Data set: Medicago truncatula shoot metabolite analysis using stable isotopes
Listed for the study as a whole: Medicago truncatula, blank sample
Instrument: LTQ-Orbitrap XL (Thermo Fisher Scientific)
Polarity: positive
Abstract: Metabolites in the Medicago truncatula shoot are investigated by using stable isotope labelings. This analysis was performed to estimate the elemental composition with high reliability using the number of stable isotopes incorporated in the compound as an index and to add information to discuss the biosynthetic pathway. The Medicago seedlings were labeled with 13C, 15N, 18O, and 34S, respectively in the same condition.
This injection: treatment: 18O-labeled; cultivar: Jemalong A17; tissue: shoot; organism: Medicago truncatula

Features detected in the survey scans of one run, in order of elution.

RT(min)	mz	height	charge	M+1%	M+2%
35.78	119.397	4.0e5	-	-	-
35.78	929.514	3.7e5	1	55	39
35.78	927.510	1.9e5	1	54	-
35.78	119.063	1.9e5	-	-	-
35.78	255.159	1.7e5	1	16	-
35.78	118.840	1.6e5	-	-	-
35.78	575.772	1.1e5	2	50	-
35.78	556.261	1.1e5	2	56	-
35.82	1097.554	5.9e5	1	54	41
35.82	1091.541	1.8e5	1	93	-
35.82	1075.531	1.1e5	1	51	36
35.86	576.774	3.2e5	2	73	-
35.86	557.263	1.9e5	2	67	-
35.89	119.620	6.4e5	-	-	-
35.93	546.320	1.1e5	1	23	-
35.97	167.013	3.3e5	1	6	-
36.01	125.986	2.2e5	-	-	-
36.05	650.440	1.2e5	-	-	-
36.12	348.219	1.6e5	1	11	-
36.28	1033.525	1.5e5	1	48	32
36.35	102.034	3.3e5	-	-	-
36.42	302.306	1.6e5	1	20	-
36.45	294.264	4.0e5	1	16	-
36.48	266.233	6.4e5	1	14	-
36.48	319.084	2.1e5	1	18	-
36.48	317.080	1.2e5	1	16	-
36.48	173.154	1.1e5	-	-	-
36.51	105.070	1.5e5	-	-	-
36.53	677.375	4.4e5	1	36	15
36.53	694.402	4.1e5	1	35	18
36.53	659.365	2.4e5	1	35	17
36.53	699.357	2.3e5	1	38	15
36.53	497.312	2.3e5	1	29	-
36.53	358.165	1.9e5	2	33	-
36.58	233.581	6.3e5	2	26	-
36.58	165.076	4.5e5	1	6	-
36.58	285.134	3.8e5	1	19	-
36.58	105.070	3.0e5	1	8	-
36.58	811.310	3.0e5	1	45	9
36.58	489.228	2.9e5	1	39	-
